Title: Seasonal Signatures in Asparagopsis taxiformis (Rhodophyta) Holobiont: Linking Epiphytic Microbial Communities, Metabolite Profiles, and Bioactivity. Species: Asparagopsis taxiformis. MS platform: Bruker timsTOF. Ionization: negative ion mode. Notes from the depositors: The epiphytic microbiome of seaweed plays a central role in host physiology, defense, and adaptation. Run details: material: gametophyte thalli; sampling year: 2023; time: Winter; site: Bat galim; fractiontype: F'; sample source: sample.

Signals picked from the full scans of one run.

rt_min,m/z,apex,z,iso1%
10.75,747.5298,3.2e3,-,-
10.75,874.5202,3.1e3,-,-
10.75,732.2970,2.7e3,-,-
10.75,529.4631,1.2e3,-,-
10.78,505.3902,4.8e3,-,-
10.78,505.3323,3.9e3,-,-
10.78,491.3746,3.8e3,-,-
10.78,141.0172,2.9e3,-,-
10.78,898.5650,2.5e3,-,-
10.78,130.9443,1.7e3,-,-
10.78,725.4544,1.6e3,-,-
10.81,791.5442,2.4e3,-,-
10.81,367.1630,2.3e3,-,-
10.84,172.9108,2.9e3,-,-
10.84,697.4602,2.5e3,-,-
10.84,695.3932,1.9e3,-,-
10.84,876.5188,1.6e3,-,-
10.84,171.1394,1.5e3,-,-
10.87,884.5489,3.5e3,1,56
10.87,664.4911,3.2e3,-,-
10.87,746.3472,3.1e3,-,-
10.87,838.5455,2.8e3,-,-
10.87,292.8921,2.8e3,-,-
10.87,759.4423,2.7e3,-,-
10.87,550.3868,2.0e3,-,-
10.87,875.5232,1.7e3,-,-
10.87,631.4598,1.6e3,-,-
10.87,645.4767,1.6e3,-,-
10.90,681.4130,4.0e3,-,-
10.90,788.6741,3.4e3,-,-
10.90,732.3317,3.3e3,-,-
10.90,563.3390,2.7e3,-,-
10.90,649.4696,2.5e3,-,-
10.90,773.6339,2.0e3,-,-
10.90,477.3886,1.7e3,-,-
10.90,363.1854,1.7e3,-,-
10.90,677.2805,1.7e3,-,-
10.90,683.4242,1.6e3,-,-
10.90,803.5802,1.5e3,-,-
10.90,779.5186,1.4e3,-,-
10.90,562.4409,1.3e3,-,-
10.94,517.3331,3.3e3,-,-
10.94,501.4171,3.0e3,-,-
10.94,762.4181,2.1e3,-,-
10.94,343.2679,1.6e3,-,-
10.97,417.3412,5.2e3,1,33
10.97,549.3845,4.3e3,-,-
10.97,228.8334,3.9e3,-,-
10.97,738.2214,3.8e3,-,-
10.97,307.1960,3.7e3,-,-
10.97,759.6187,3.6e3,1,67
10.97,876.6343,3.6e3,1,56
10.97,121.0298,3.5e3,-,-
10.97,553.3124,3.4e3,-,-
10.97,479.3059,3.2e3,1,47
10.97,737.4716,3.2e3,1,71
10.97,611.3849,3.0e3,1,62
10.97,657.3357,3.0e3,1,53
10.97,555.2679,2.5e3,-,-
10.97,839.5473,2.4e3,-,-
10.97,523.3942,2.4e3,-,-
10.97,727.4174,2.3e3,-,-
10.97,719.7860,2.2e3,-,-
10.97,718.9620,2.2e3,-,-
10.97,719.4872,2.2e3,3,89
10.97,704.8717,2.2e3,3,105
10.97,199.1710,2.1e3,-,-
10.97,221.1550,1.9e3,-,-
10.97,841.6033,1.9e3,-,-
10.97,705.1799,1.9e3,3,116
10.97,719.9433,1.9e3,-,-
10.97,332.7285,1.7e3,-,-
10.97,704.7700,1.7e3,3,136
10.97,334.7267,1.7e3,-,-
10.97,425.1862,1.5e3,-,-
10.97,720.2256,1.5e3,3,161
11.00,729.6275,5.5e3,1,62
11.00,719.5513,5.3e3,1,45
11.00,723.4990,4.4e3,1,51
11.00,221.0675,4.2e3,-,-
11.00,740.2196,4.0e3,-,-
11.00,537.3944,4.0e3,1,46
11.00,802.5774,3.9e3,-,-
11.00,403.3254,3.7e3,-,-
11.00,647.3074,3.5e3,-,-
11.00,515.2824,3.4e3,-,-
11.00,849.5736,3.4e3,1,55
11.00,710.2659,3.2e3,-,-
11.00,539.3275,3.0e3,-,-
11.00,443.1422,2.7e3,-,-
11.00,383.1753,2.6e3,-,-
11.00,821.5445,2.6e3,1,62
11.00,719.5100,2.6e3,3,74
11.00,755.4279,2.6e3,-,-
11.00,719.2005,2.5e3,-,-
11.00,598.5060,2.5e3,-,-
11.00,719.1292,2.5e3,-,-
11.00,103.0037,2.4e3,-,-
11.00,704.9749,2.4e3,2,91
11.00,696.6159,2.3e3,-,-
